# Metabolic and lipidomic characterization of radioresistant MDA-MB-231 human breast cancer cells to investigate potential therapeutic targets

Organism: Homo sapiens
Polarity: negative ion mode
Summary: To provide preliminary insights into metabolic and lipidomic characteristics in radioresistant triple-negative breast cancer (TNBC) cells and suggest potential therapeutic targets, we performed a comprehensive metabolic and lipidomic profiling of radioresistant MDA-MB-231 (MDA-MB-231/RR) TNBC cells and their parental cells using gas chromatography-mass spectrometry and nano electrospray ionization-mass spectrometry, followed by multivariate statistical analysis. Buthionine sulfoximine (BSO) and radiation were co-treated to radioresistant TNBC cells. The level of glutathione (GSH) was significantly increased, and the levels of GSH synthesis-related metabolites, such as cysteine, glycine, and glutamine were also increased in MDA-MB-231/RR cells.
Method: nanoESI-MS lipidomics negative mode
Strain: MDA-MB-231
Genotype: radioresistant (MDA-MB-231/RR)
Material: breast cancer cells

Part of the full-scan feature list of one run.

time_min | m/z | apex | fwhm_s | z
0.26 | 767.6 | 2.6e3 | 3 | -
0.26 | 818.4 | 5.7e3 | 7 | -
0.26 | 809.0 | 5.6e3 | 5 | -
0.26 | 1068.5 | 3.6e3 | 11 | -
0.26 | 718.2 | 3.2e3 | 2 | -
0.26 | 744.6 | 2.8e3 | 3 | -
0.26 | 778.5 | 2.6e3 | 12 | -
0.26 | 887.6 | 6.6e3 | 3 | 1
0.26 | 556.8 | 5.3e3 | 4 | -
0.26 | 632.9 | 4.3e3 | 9 | -
0.26 | 772.5 | 3.4e3 | 4 | -
0.26 | 834.0 | 2.8e3 | 2 | -
0.26 | 764.6 | 2.7e3 | 4 | -
0.26 | 1085.7 | 2.7e3 | 1 | -
0.26 | 624.2 | 2.7e3 | 1 | 1
0.26 | 549.6 | 2.5e3 | 2 | -
0.26 | 748.6 | 5.9e3 | 6 | -
0.26 | 758.1 | 5.8e3 | 7 | 1
0.26 | 748.1 | 4.2e3 | 1 | -
0.26 | 581.1 | 3.9e3 | 12 | -
0.26 | 593.2 | 3.5e3 | 4 | -
0.26 | 1064.1 | 2.6e3 | 1 | -
0.27 | 835.6 | 6.1e3 | 6 | -
0.27 | 784.0 | 4.5e3 | 6 | -
0.27 | 776.5 | 3.2e3 | 7 | 1
0.27 | 802.5 | 2.6e3 | 2 | -
0.27 | 579.4 | 2.5e3 | 1 | -
0.27 | 582.5 | 6.9e3 | 7 | -
0.27 | 592.2 | 4.8e3 | 7 | -
0.27 | 766.6 | 4.6e3 | 4 | -
0.27 | 776.6 | 4.2e3 | 7 | 1
0.27 | 577.1 | 3.7e3 | 8 | -
0.27 | 1064.6 | 3.3e3 | 6 | -
0.27 | 1012.5 | 3.3e3 | 12 | -
0.27 | 746.6 | 3.2e3 | 5 | -
0.27 | 1069.8 | 2.8e3 | 6 | -
0.27 | 613.1 | 5.8e3 | 7 | -
0.27 | 810.9 | 4.5e3 | 3 | -
0.27 | 551.2 | 4.0e3 | 6 | -
0.27 | 1040.6 | 3.6e3 | 5 | -
0.27 | 593.2 | 3.6e3 | 7 | -
0.27 | 626.3 | 3.5e3 | 3 | -
0.27 | 1086.3 | 2.8e3 | 4 | -
0.27 | 595.1 | 6.9e3 | 7 | -
0.27 | 608.2 | 6.9e3 | 10 | -
0.27 | 718.6 | 6.2e3 | 2 | -
0.27 | 607.5 | 4.2e3 | 1 | -
0.27 | 511.4 | 3.5e3 | 4 | -
0.27 | 719.6 | 5.2e3 | 5 | -
0.27 | 863.6 | 5.0e3 | 4 | -
0.27 | 835.2 | 3.6e3 | 1 | -
0.27 | 1038.7 | 3.5e3 | 9 | -
0.27 | 721.6 | 3.4e3 | 6 | -
0.27 | 831.3 | 3.2e3 | 6 | -
0.27 | 634.6 | 2.9e3 | 15 | -
0.27 | 792.4 | 2.9e3 | 8 | 1
0.27 | 605.3 | 2.7e3 | 4 | -
0.27 | 1089.1 | 2.7e3 | 6 | -
0.27 | 693.6 | 2.6e3 | 4 | 1
0.28 | 616.1 | 6.8e3 | 8 | -
0.28 | 863.8 | 5.6e3 | 3 | -
0.28 | 809.3 | 4.8e3 | 10 | -
0.28 | 614.0 | 4.2e3 | 2 | -
0.28 | 749.5 | 3.7e3 | 3 | -
0.28 | 833.2 | 3.6e3 | 4 | -
0.28 | 1087.5 | 3.5e3 | 6 | 1
0.28 | 862.5 | 2.8e3 | 5 | -
0.28 | 1041.8 | 2.8e3 | 7 | 1
0.28 | 773.7 | 2.5e3 | 3 | -
0.28 | 549.1 | 2.9e3 | 12 | -
0.28 | 607.0 | 6.4e3 | 7 | -
0.28 | 552.2 | 4.6e3 | 6 | -
0.28 | 576.0 | 4.0e3 | 4 | -
0.28 | 1041.7 | 3.9e3 | 3 | -
0.28 | 589.5 | 2.9e3 | 6 | -
0.28 | 600.4 | 2.7e3 | 1 | -
0.28 | 609.8 | 6.5e3 | 3 | -
0.28 | 1065.0 | 3.8e3 | 28 | -
0.28 | 577.6 | 3.4e3 | 4 | -
0.28 | 533.9 | 3.2e3 | 6 | -
0.28 | 639.6 | 3.1e3 | 6 | -
0.28 | 1063.8 | 3.1e3 | 8 | -
0.28 | 1038.1 | 2.6e3 | 5 | -
0.28 | 748.6 | 6.7e3 | 2 | 1
0.28 | 611.6 | 5.5e3 | 10 | -
0.28 | 559.8 | 5.3e3 | 9 | -
0.28 | 576.5 | 3.7e3 | 2 | -
0.28 | 579.6 | 3.4e3 | 6 | -
0.29 | 556.8 | 4.9e3 | 6 | -
0.29 | 510.8 | 3.5e3 | 4 | -
0.29 | 634.4 | 3.1e3 | 6 | -
0.29 | 523.0 | 2.6e3 | 11 | -
0.29 | 596.2 | 6.3e3 | 7 | -
0.29 | 578.3 | 5.4e3 | 2 | -
0.29 | 750.5 | 4.4e3 | 6 | -
0.29 | 560.3 | 3.5e3 | 1 | -
0.29 | 721.6 | 3.5e3 | 4 | -
0.29 | 1062.4 | 3.2e3 | 8 | -
0.29 | 744.6 | 3.1e3 | 7 | -
0.29 | 1039.2 | 3.0e3 | 5 | -
0.29 | 642.1 | 2.7e3 | 5 | -
0.29 | 775.6 | 4.4e3 | 3 | -
0.29 | 632.3 | 3.9e3 | 4 | -
0.29 | 592.9 | 2.8e3 | 2 | -
0.29 | 588.0 | 5.1e3 | 11 | -
0.29 | 512.0 | 3.6e3 | 10 | -
0.29 | 757.4 | 3.0e3 | 2 | -
0.29 | 1094.2 | 2.7e3 | 2 | -
0.30 | 611.1 | 6.6e3 | 5 | -
0.30 | 1062.4 | 3.8e3 | 9 | -
0.30 | 804.6 | 3.1e3 | 10 | -
0.30 | 742.6 | 2.7e3 | 5 | -
0.30 | 718.6 | 6.5e3 | 1 | -
0.30 | 606.8 | 6.5e3 | 7 | -
0.30 | 568.2 | 6.4e3 | 8 | 1
0.30 | 537.9 | 4.9e3 | 3 | -
0.30 | 836.6 | 4.2e3 | 6 | -
0.30 | 1086.7 | 3.9e3 | 4 | -
0.30 | 775.5 | 3.7e3 | 6 | -
0.30 | 764.4 | 3.4e3 | 4 | -
0.30 | 633.4 | 3.3e3 | 2 | -
0.30 | 508.6 | 3.3e3 | 5 | -
0.30 | 617.2 | 3.2e3 | 2 | -
0.30 | 744.7 | 2.8e3 | 3 | -
0.30 | 721.8 | 2.8e3 | 1 | -
0.30 | 1085.5 | 2.6e3 | 3 | -
0.30 | 632.9 | 4.0e3 | 7 | -
0.30 | 833.3 | 3.4e3 | 8 | -
0.30 | 1089.9 | 2.8e3 | 7 | -
0.30 | 581.7 | 2.7e3 | 2 | -
0.30 | 612.3 | 6.5e3 | 8 | 1
0.30 | 609.9 | 5.7e3 | 3 | -
0.30 | 806.6 | 5.6e3 | 9 | -
0.30 | 1040.5 | 3.8e3 | 3 | -
0.30 | 638.3 | 2.6e3 | 1 | -
0.30 | 582.2 | 5.2e3 | 2 | -
0.30 | 819.5 | 4.8e3 | 9 | -
0.30 | 597.3 | 4.5e3 | 7 | -
0.30 | 810.4 | 3.8e3 | 10 | -
0.30 | 773.6 | 3.2e3 | 7 | -
0.30 | 888.5 | 3.1e3 | 3 | -
0.30 | 1061.6 | 2.7e3 | 6 | -
0.31 | 805.5 | 4.6e3 | 6 | -
0.31 | 589.0 | 3.9e3 | 8 | -
0.31 | 757.8 | 3.7e3 | 1 | -
0.31 | 716.6 | 3.4e3 | 7 | -
0.31 | 549.1 | 3.1e3 | 9 | -
0.31 | 642.1 | 3.0e3 | 6 | -
0.31 | 560.8 | 6.7e3 | 3 | -
0.31 | 583.6 | 5.9e3 | 8 | -
0.31 | 534.1 | 3.7e3 | 7 | -
0.31 | 766.6 | 3.6e3 | 4 | 1
0.31 | 778.7 | 3.0e3 | 3 | -
0.31 | 540.0 | 3.0e3 | 3 | -
0.31 | 641.0 | 2.6e3 | 11 | -
0.31 | 886.7 | 6.7e3 | 3 | -
0.31 | 583.4 | 6.2e3 | 5 | -
0.31 | 587.8 | 5.6e3 | 8 | -
0.31 | 758.1 | 5.2e3 | 5 | -
0.31 | 805.6 | 4.6e3 | 4 | -
0.31 | 749.6 | 3.8e3 | 3 | -
0.31 | 864.7 | 3.3e3 | 6 | -
0.31 | 598.7 | 3.2e3 | 8 | -
0.31 | 1062.9 | 3.0e3 | 18 | -
0.31 | 722.5 | 4.1e3 | 1 | -
0.31 | 808.5 | 5.7e3 | 2 | -
0.31 | 581.9 | 4.4e3 | 4 | -
0.31 | 791.5 | 3.7e3 | 2 | -
0.31 | 1064.7 | 3.7e3 | 10 | -
0.31 | 812.4 | 3.1e3 | 13 | 1
0.31 | 1039.1 | 3.0e3 | 5 | -
0.32 | 759.6 | 5.9e3 | 2 | -
0.32 | 580.2 | 4.2e3 | 10 | -
0.32 | 509.4 | 4.1e3 | 3 | -
0.32 | 579.3 | 4.0e3 | 11 | -
0.32 | 883.6 | 3.8e3 | 2 | -
0.32 | 578.4 | 5.9e3 | 2 | -
0.32 | 593.6 | 4.5e3 | 1 | -
0.32 | 1087.6 | 3.2e3 | 4 | -
0.32 | 600.1 | 3.4e3 | 9 | -
0.32 | 746.6 | 3.0e3 | 6 | -
0.32 | 783.3 | 3.0e3 | 5 | -
0.32 | 751.6 | 3.0e3 | 5 | 1
0.32 | 568.2 | 6.4e3 | 12 | -
0.32 | 558.3 | 4.8e3 | 12 | -
0.32 | 809.6 | 4.0e3 | 8 | 1
0.32 | 538.5 | 3.9e3 | 5 | -
0.32 | 861.7 | 3.9e3 | 7 | -
0.32 | 587.7 | 3.9e3 | 1 | -
0.32 | 640.2 | 3.5e3 | 6 | 1
0.32 | 634.0 | 3.3e3 | 5 | -
0.32 | 820.5 | 2.9e3 | 6 | -
0.32 | 628.3 | 2.8e3 | 3 | 1
0.33 | 774.6 | 3.2e3 | 4 | -
0.33 | 605.0 | 3.0e3 | 9 | -
0.33 | 608.1 | 6.8e3 | 10 | -
0.33 | 835.7 | 5.3e3 | 2 | -
0.33 | 719.6 | 5.3e3 | 9 | -
0.33 | 606.5 | 4.8e3 | 4 | -
0.33 | 617.0 | 4.2e3 | 9 | -
0.33 | 773.5 | 3.2e3 | 6 | -
0.33 | 820.6 | 3.1e3 | 4 | -
0.33 | 640.2 | 2.7e3 | 1 | -
0.33 | 816.4 | 2.6e3 | 8 | -
0.33 | 775.9 | 2.6e3 | 1 | -
0.33 | 509.1 | 5.4e3 | 7 | -
0.33 | 863.6 | 5.1e3 | 5 | -
0.33 | 579.0 | 3.9e3 | 12 | -
0.33 | 1038.1 | 3.5e3 | 7 | -
0.33 | 758.8 | 3.3e3 | 3 | -
0.33 | 635.9 | 2.8e3 | 7 | -
0.33 | 540.2 | 3.7e3 | 7 | -
0.33 | 745.6 | 3.5e3 | 4 | -
0.33 | 581.6 | 3.0e3 | 2 | -
0.34 | 818.5 | 5.4e3 | 6 | -
0.34 | 718.8 | 4.7e3 | 1 | -
0.34 | 511.1 | 4.4e3 | 6 | -
0.34 | 552.2 | 3.8e3 | 9 | -
0.34 | 624.2 | 3.1e3 | 8 | -
0.34 | 575.4 | 2.5e3 | 3 | -
0.34 | 557.1 | 5.2e3 | 14 | -
0.34 | 597.9 | 3.8e3 | 2 | -
0.34 | 745.7 | 3.2e3 | 3 | -
0.34 | 635.0 | 2.7e3 | 4 | -
0.34 | 836.0 | 2.6e3 | 2 | -
0.34 | 615.8 | 5.8e3 | 2 | -
0.34 | 810.5 | 3.9e3 | 3 | -
0.34 | 844.5 | 3.7e3 | 10 | -
0.34 | 836.6 | 3.6e3 | 6 | -
0.34 | 569.1 | 3.0e3 | 6 | -
0.34 | 589.6 | 3.0e3 | 1 | -
0.34 | 611.8 | 5.8e3 | 6 | -
0.34 | 539.1 | 5.4e3 | 4 | -
0.34 | 1063.0 | 2.7e3 | 1 | 1
0.34 | 637.2 | 2.7e3 | 5 | -
0.34 | 607.1 | 6.0e3 | 11 | -
0.34 | 613.2 | 4.6e3 | 5 | -
0.34 | 593.5 | 4.2e3 | 2 | -
0.34 | 533.2 | 2.9e3 | 10 | -
0.34 | 639.1 | 2.5e3 | 6 | -
0.35 | 750.6 | 5.0e3 | 12 | -
0.35 | 537.9 | 5.0e3 | 5 | -
0.35 | 721.6 | 3.6e3 | 2 | -
0.35 | 764.5 | 2.6e3 | 5 | -
0.35 | 578.0 | 6.5e3 | 7 | -
0.35 | 760.8 | 5.9e3 | 2 | -
0.35 | 596.3 | 5.8e3 | 4 | -
0.35 | 539.1 | 5.7e3 | 9 | -
0.35 | 551.0 | 3.9e3 | 3 | -
0.35 | 888.6 | 3.8e3 | 5 | 1
0.35 | 1014.6 | 3.2e3 | 5 | -
0.35 | 764.5 | 3.0e3 | 2 | 1
0.35 | 640.0 | 2.8e3 | 4 | -
0.35 | 865.5 | 2.6e3 | 6 | -
0.35 | 614.1 | 5.6e3 | 9 | -
0.35 | 567.9 | 4.6e3 | 2 | -
0.35 | 600.3 | 4.6e3 | 4 | -
0.35 | 810.3 | 4.2e3 | 12 | -
0.35 | 575.9 | 3.9e3 | 4 | -
0.35 | 834.5 | 3.8e3 | 11 | -
0.35 | 1029.7 | 2.9e3 | 6 | -
0.35 | 568.3 | 5.0e3 | 2 | -
0.35 | 1040.6 | 4.6e3 | 4 | -
0.35 | 783.9 | 4.1e3 | 4 | -
0.35 | 589.1 | 4.0e3 | 7 | -
0.35 | 722.6 | 3.8e3 | 3 | 1
0.35 | 831.8 | 3.5e3 | 4 | -
0.35 | 1070.7 | 2.6e3 | 2 | 1
0.35 | 640.6 | 2.5e3 | 2 | -
0.35 | 592.4 | 5.1e3 | 1 | -
0.35 | 590.2 | 5.0e3 | 16 | 1
0.35 | 607.3 | 4.8e3 | 1 | -
0.35 | 758.0 | 4.8e3 | 6 | -
0.35 | 599.7 | 3.6e3 | 3 | -
0.35 | 804.6 | 3.2e3 | 9 | -
0.35 | 1013.0 | 2.7e3 | 1 | -
0.36 | 785.3 | 6.7e3 | 3 | -
0.36 | 774.6 | 4.9e3 | 3 | -
0.36 | 593.2 | 3.7e3 | 7 | -
0.36 | 1028.6 | 3.2e3 | 3 | -
0.36 | 557.7 | 3.2e3 | 6 | -
0.36 | 550.7 | 2.8e3 | 2 | -
0.36 | 745.6 | 2.9e3 | 3 | -
0.36 | 590.9 | 2.6e3 | 2 | -
0.36 | 599.2 | 2.6e3 | 9 | -
0.36 | 634.9 | 2.6e3 | 6 | -
0.36 | 835.6 | 5.2e3 | 2 | -
0.36 | 766.5 | 4.1e3 | 5 | 1
0.36 | 558.0 | 4.0e3 | 12 | -
0.36 | 1067.8 | 3.4e3 | 1 | -
0.36 | 576.6 | 2.7e3 | 2 | -
0.36 | 596.2 | 6.6e3 | 5 | -
0.36 | 556.8 | 4.5e3 | 4 | -
0.36 | 1040.5 | 3.5e3 | 10 | -
0.36 | 820.5 | 3.0e3 | 4 | -
0.36 | 580.9 | 2.9e3 | 2 | -
0.36 | 771.9 | 2.8e3 | 5 | -
0.36 | 1066.3 | 2.8e3 | 2 | -
0.36 | 622.1 | 2.7e3 | 5 | -
0.36 | 911.6 | 2.6e3 | 6 | -
0.37 | 583.5 | 6.8e3 | 17 | -
0.37 | 595.1 | 6.4e3 | 11 | -
0.37 | 1038.6 | 3.8e3 | 9 | -
0.37 | 1067.1 | 3.7e3 | 7 | -
0.37 | 577.2 | 3.6e3 | 9 | -
0.37 | 864.7 | 3.5e3 | 4 | -
0.37 | 617.7 | 2.9e3 | 6 | -
0.37 | 639.2 | 2.7e3 | 12 | -
0.37 | 831.7 | 4.3e3 | 12 | -
0.37 | 773.7 | 3.7e3 | 8 | -
0.37 | 627.3 | 3.1e3 | 4 | -
0.37 | 617.0 | 3.1e3 | 1 | -
0.37 | 1042.9 | 2.8e3 | 17 | -
0.37 | 789.3 | 6.1e3 | 1 | -
0.37 | 596.4 | 5.6e3 | 1 | -
0.37 | 595.1 | 4.9e3 | 1 | -
0.37 | 831.9 | 4.0e3 | 20 | -
0.37 | 861.6 | 3.0e3 | 4 | -
0.37 | 554.3 | 2.6e3 | 2 | -
0.37 | 592.2 | 5.6e3 | 10 | -
0.37 | 775.6 | 4.3e3 | 4 | -
0.37 | 618.1 | 3.9e3 | 6 | -
0.37 | 774.7 | 3.6e3 | 1 | -
0.37 | 626.2 | 3.3e3 | 10 | -
0.37 | 1038.4 | 2.7e3 | 3 | -
0.37 | 582.3 | 6.4e3 | 4 | -
0.37 | 616.4 | 4.8e3 | 2 | -
0.37 | 766.8 | 3.8e3 | 2 | -
0.37 | 791.4 | 2.9e3 | 9 | -
0.37 | 1064.1 | 2.7e3 | 4 | -
0.37 | 1012.9 | 2.6e3 | 1 | -
0.37 | 568.7 | 2.6e3 | 1 | -
0.37 | 1040.1 | 2.6e3 | 2 | -
0.38 | 607.1 | 5.2e3 | 1 | -
0.38 | 809.4 | 4.8e3 | 2 | -
0.38 | 833.7 | 4.0e3 | 5 | -
0.38 | 806.0 | 3.7e3 | 4 | -
0.38 | 864.6 | 3.1e3 | 4 | -
0.38 | 1036.8 | 2.8e3 | 8 | -
0.38 | 838.5 | 2.7e3 | 3 | -
0.38 | 818.5 | 6.7e3 | 2 | -
0.38 | 538.2 | 4.3e3 | 3 | -
0.38 | 534.3 | 4.1e3 | 5 | -
0.38 | 600.0 | 4.1e3 | 6 | -
0.38 | 721.6 | 3.6e3 | 3 | -
0.38 | 764.6 | 2.9e3 | 4 | -
0.38 | 911.6 | 2.9e3 | 4 | -
0.38 | 540.4 | 2.8e3 | 1 | -
0.38 | 811.9 | 2.8e3 | 3 | -
0.38 | 551.7 | 2.8e3 | 1 | -
0.38 | 512.2 | 2.7e3 | 3 | -
0.38 | 1040.7 | 3.6e3 | 2 | -
0.38 | 1088.4 | 3.6e3 | 8 | 1
0.38 | 883.6 | 3.5e3 | 11 | -
0.38 | 831.1 | 3.1e3 | 5 | -
0.38 | 1039.0 | 2.8e3 | 2 | -
0.38 | 749.6 | 3.9e3 | 4 | -
0.38 | 836.6 | 3.3e3 | 4 | -
0.38 | 750.7 | 4.4e3 | 1 | 1
0.38 | 775.6 | 3.9e3 | 5 | -
0.38 | 722.5 | 3.3e3 | 4 | -
0.38 | 888.7 | 3.2e3 | 4 | -
0.38 | 792.5 | 2.9e3 | 14 | -
0.38 | 638.1 | 2.8e3 | 6 | -
0.39 | 569.1 | 3.2e3 | 4 | -
0.39 | 865.5 | 3.0e3 | 6 | -
0.39 | 693.5 | 2.9e3 | 6 | -
0.39 | 595.4 | 4.7e3 | 1 | -
0.39 | 540.1 | 3.7e3 | 3 | 1
0.39 | 550.0 | 3.7e3 | 4 | -
0.39 | 552.4 | 3.2e3 | 3 | -
0.39 | 835.3 | 4.4e3 | 4 | -
0.39 | 591.2 | 3.2e3 | 2 | -
0.39 | 606.1 | 3.1e3 | 3 | -
0.39 | 642.2 | 3.0e3 | 5 | -
0.39 | 886.6 | 6.3e3 | 2 | -
0.39 | 557.1 | 5.0e3 | 7 | -
0.39 | 594.9 | 4.0e3 | 2 | -
0.39 | 588.9 | 3.8e3 | 11 | -
0.39 | 1065.4 | 3.5e3 | 9 | -
0.39 | 576.9 | 3.1e3 | 3 | -
0.39 | 883.4 | 3.0e3 | 2 | -
0.39 | 817.9 | 2.9e3 | 1 | -
0.39 | 866.5 | 2.7e3 | 7 | -
0.40 | 887.6 | 6.5e3 | 11 | 1
0.40 | 632.0 | 4.2e3 | 9 | -
0.40 | 746.6 | 3.9e3 | 4 | -
0.40 | 1039.9 | 3.8e3 | 3 | -
0.40 | 819.3 | 3.7e3 | 2 | -
0.40 | 617.0 | 3.6e3 | 8 | -
0.40 | 640.1 | 3.3e3 | 11 | -
0.40 | 772.6 | 2.8e3 | 7 | -
0.40 | 1037.1 | 2.6e3 | 1 | -
0.40 | 857.6 | 2.6e3 | 3 | -
0.40 | 607.4 | 5.7e3 | 4 | -
0.40 | 509.1 | 4.7e3 | 2 | 1
0.40 | 550.1 | 4.5e3 | 13 | -
0.40 | 1012.7 | 3.5e3 | 5 | -
0.40 | 588.2 | 5.3e3 | 9 | -
0.40 | 597.2 | 4.2e3 | 7 | -
